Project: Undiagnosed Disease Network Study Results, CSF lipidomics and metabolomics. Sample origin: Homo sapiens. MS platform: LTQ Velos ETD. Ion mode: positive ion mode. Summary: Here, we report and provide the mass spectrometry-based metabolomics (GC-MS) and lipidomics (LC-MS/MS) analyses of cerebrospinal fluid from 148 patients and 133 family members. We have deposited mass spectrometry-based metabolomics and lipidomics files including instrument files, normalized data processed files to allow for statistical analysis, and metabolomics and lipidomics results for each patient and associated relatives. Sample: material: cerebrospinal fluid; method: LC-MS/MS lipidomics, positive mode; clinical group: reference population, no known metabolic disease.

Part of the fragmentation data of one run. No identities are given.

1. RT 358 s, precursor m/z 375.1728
263.048	471
319.110	999
375.174	580

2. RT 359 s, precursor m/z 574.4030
420.267	60
473.233	47
481.159	999
481.878	224
487.307	85
488.350	42
502.120	125
507.407	95
539.408	63
556.720	53
557.391	78
565.038	57
565.867	57
568.614	60

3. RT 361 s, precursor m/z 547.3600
253.117	51
343.322	46
403.146	56
431.034	41
432.264	73
485.160	46
486.551	45
487.407	999
488.398	463
503.381	58
511.544	110
517.693	53
529.399	571
530.431	407
533.090	78
538.629	381
541.011	127

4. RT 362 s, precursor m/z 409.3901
98.097	130
159.081	216
176.108	69
191.107	699
218.155	303
250.181	472
257.307	40
269.198	233
318.291	72
409.391	999

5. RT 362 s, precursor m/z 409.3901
159.052	75
191.087	588
218.126	288
250.174	999
251.139	42
257.287	102
269.193	94
318.256	167
350.301	120

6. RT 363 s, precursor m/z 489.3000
376.224	57
377.145	92
432.226	329
433.195	999
471.320	282
472.311	587

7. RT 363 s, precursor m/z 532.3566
431.186	209
487.257	999
515.329	302

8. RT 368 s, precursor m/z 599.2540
181.027	53
227.048	46
283.110	106
313.121	517
369.184	187
487.129	180
543.192	999
599.255	350

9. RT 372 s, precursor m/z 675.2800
200.990	58
333.084	151
389.147	186
507.093	228
562.163	104
563.157	999
618.225	49
619.220	706
675.284	143

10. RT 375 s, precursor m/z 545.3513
221.178	108
255.238	252
256.208	95
325.195	94
357.045	186
371.343	221
385.185	100
400.876	164
404.276	207
405.285	226
407.108	144
415.168	378
426.180	158
444.777	174
457.258	102
459.552	134
469.389	100
471.261	117
473.408	104
478.287	267
481.371	95
485.224	556
486.315	141
487.040	122
489.150	288
491.742	999
500.965	133
507.361	96
513.282	162
525.139	108
526.586	174
527.292	881
528.350	969
529.566	133
536.505	440
540.834	269

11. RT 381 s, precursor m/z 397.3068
137.134	61
193.090	58
209.125	139
225.159	52
227.150	45
267.228	149
269.101	40
271.142	168
279.174	54
285.198	47
290.088	131
293.255	40
297.070	74
309.290	97
319.259	67
333.349	78
337.233	417
338.210	60
339.259	118
341.178	56
351.206	188
353.246	47
355.291	97
361.223	130
365.179	53
369.328	69
379.225	999
380.174	139

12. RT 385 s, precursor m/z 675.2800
333.084	58
389.147	131
507.093	103
562.162	102
563.156	746
618.225	118
619.219	999
675.283	355

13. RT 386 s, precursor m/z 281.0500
193.181	45
206.126	51
207.095	174
221.193	144
223.226	75
235.228	106
239.239	100
245.191	216
253.194	68
263.240	999

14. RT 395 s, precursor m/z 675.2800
200.990	58
333.084	142
389.147	182
507.093	224
562.162	146
563.156	999
618.225	87
619.219	706
675.284	139

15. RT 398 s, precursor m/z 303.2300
179.084	50
215.243	56
243.243	83
245.185	103
247.180	64
257.227	217
267.181	73
275.261	89
285.171	999

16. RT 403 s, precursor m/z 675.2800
200.990	54
333.084	147
389.147	179
507.093	213
562.162	153
563.156	999
618.225	97
619.219	679
675.283	138

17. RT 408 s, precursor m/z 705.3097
292.961	46
349.039	665
405.076	381
419.111	800
597.970	55
649.203	999
687.399	69

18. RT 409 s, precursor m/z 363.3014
109.143	64
116.070	49
123.156	73
133.143	41
149.145	44
151.115	58
153.106	49
177.113	134
191.104	49
195.059	413
205.107	58
209.173	45
223.042	179
224.019	43
233.100	52
247.171	125
251.157	48
257.247	93
265.217	52
275.236	85
281.161	48
289.293	52
303.138	405
305.165	187
307.108	294
317.120	67
319.253	151
321.245	162
327.293	145
328.251	43
331.279	138
345.200	999
346.195	442

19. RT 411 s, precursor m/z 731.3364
133.086	82
173.155	49
387.149	84
505.101	48
561.159	552
562.172	40
617.221	999
618.225	89
673.283	635
674.291	62
675.141	89

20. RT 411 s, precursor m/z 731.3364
673.242	999
713.533	119
714.480	107

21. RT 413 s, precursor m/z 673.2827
198.993	64
331.087	162
387.150	194
505.096	225
561.159	999
617.221	692
673.284	132

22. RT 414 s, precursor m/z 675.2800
200.990	54
333.084	153
389.147	175
507.093	213
562.162	148
563.156	999
618.225	84
619.219	683
675.283	128

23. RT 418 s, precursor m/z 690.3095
305.194	96
504.551	49
505.320	274
506.271	140
532.415	41
552.500	137
553.415	83
560.348	76
583.316	84
590.662	82
599.744	44
605.250	141
606.163	42
610.574	96
613.493	439
617.524	61
628.247	53
629.573	71
630.369	101
631.305	419
632.300	163
633.198	77
637.227	52
645.745	64
647.255	268
648.286	54
655.452	128
658.391	64
664.348	63
665.003	87
672.378	882
673.507	999
674.397	52
681.607	91

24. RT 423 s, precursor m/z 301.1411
100.075	12
231.139	14
240.233	20
245.154	9
255.211	19
259.170	12
273.223	14
283.206	40
301.143	999

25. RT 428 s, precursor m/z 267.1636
123.149	173
139.159	82
155.089	43
163.117	62
165.148	58
169.148	598
173.101	44
176.094	58
177.146	80
179.172	87
181.220	52
183.053	142
185.217	48
191.187	48
197.154	119
203.123	131
207.157	165
209.196	232
211.125	145
221.258	149
223.151	73
225.133	141
231.137	127
235.299	43
239.248	95
249.181	999

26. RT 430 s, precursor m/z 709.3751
91.048	49
178.834	54
184.074	999
185.077	125
205.170	56
255.075	55
375.337	62
398.773	48
422.098	60
425.415	51
444.027	56
487.938	58
518.564	53
521.236	55
526.745	58
553.366	52
597.114	94
619.589	57
641.449	63
649.362	122
650.370	82
653.178	270

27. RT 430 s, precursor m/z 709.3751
184.135	79
367.135	72
407.349	70
409.187	80
480.239	109
481.189	207
547.349	85
565.431	72
577.396	86
579.418	68
619.365	75
621.503	154
624.737	99
633.482	140
635.391	122
646.727	95
647.746	126
648.872	87
649.523	999
650.614	97
651.417	447
652.424	66
653.249	691
663.421	111
665.558	331
666.471	135
667.490	78
670.742	103
673.424	198
677.061	137
677.750	124
679.657	68
690.722	262
691.493	973
692.466	976
701.115	71

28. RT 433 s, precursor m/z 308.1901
129.018	136
171.099	185
176.092	327
218.117	204
267.139	999
272.237	40
285.089	153
289.160	43
290.225	391

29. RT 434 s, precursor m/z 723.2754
189.032	68
245.095	167
248.986	42
311.001	315
367.064	999
368.067	53
381.080	103
423.127	59
437.142	639
438.147	46
611.151	65
667.215	98
723.277	44

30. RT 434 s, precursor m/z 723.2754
367.053	229
423.074	85
437.136	203
611.122	51
667.208	999

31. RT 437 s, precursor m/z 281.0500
123.103	101
151.103	54
153.158	48
168.199	88
169.136	105
181.200	77
193.190	73
195.228	54
206.151	72
207.142	178
221.089	231
223.155	66
225.274	106
239.172	126
245.177	201
253.279	74
263.199	999
264.226	67

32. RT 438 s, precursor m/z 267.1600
109.114	78
123.046	202
163.201	62
165.115	81
169.114	340
183.221	131
189.164	61
191.178	85
193.167	55
203.118	134
207.108	184
209.141	98
211.193	193
221.247	127
225.146	142
231.148	102
235.189	74
239.285	88
249.248	999

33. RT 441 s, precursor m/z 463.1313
209.161	146
215.112	42
239.276	53
253.179	54
268.289	49
280.311	41
293.127	64
321.273	41
347.032	114
347.987	50
349.301	52
356.089	84
357.215	64
370.911	60
375.305	94
377.465	73
378.891	71
383.445	41
389.474	64
403.170	381
404.236	80
405.291	201
407.240	113
416.351	53
417.393	97
419.276	81
420.690	50
422.178	51
427.265	209
428.265	51
429.929	44
431.179	105
444.261	221
445.267	999
446.221	350
447.294	46

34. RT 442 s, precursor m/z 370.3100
90.124	49
132.064	999
281.221	89
310.211	52
352.348	269
353.287	45
355.100	47

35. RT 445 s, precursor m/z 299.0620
183.139	52
199.159	60
211.252	85
239.065	190
241.223	65
243.268	101
253.220	150
255.284	71
257.236	118
263.301	124
267.265	61
271.259	71
280.258	103
281.187	811
282.193	180
283.051	999

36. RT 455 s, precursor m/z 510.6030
133.084	53
134.091	44
162.111	88
163.117	480
164.123	320
191.090	402
192.096	999
193.102	346
210.129	705

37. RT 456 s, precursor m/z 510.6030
163.103	124
191.169	162
192.095	347
193.071	142
209.162	47
210.132	999
211.203	67
493.428	97

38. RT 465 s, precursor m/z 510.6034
133.085	60
134.091	48
162.111	96
163.117	523
164.123	346
191.090	409
192.096	999
193.102	386
210.129	766
211.134	55

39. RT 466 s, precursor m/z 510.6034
162.171	41
163.153	129
191.154	189
192.128	365
193.087	137
209.177	78
210.141	999
211.083	70
490.710	66
491.682	440
492.559	546
493.297	44

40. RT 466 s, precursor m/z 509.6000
133.084	68
162.111	333
163.117	536
164.124	214
190.084	132
191.090	881
192.096	999
193.102	274
209.123	404
210.129	530
211.136	46
491.590	58
509.603	41
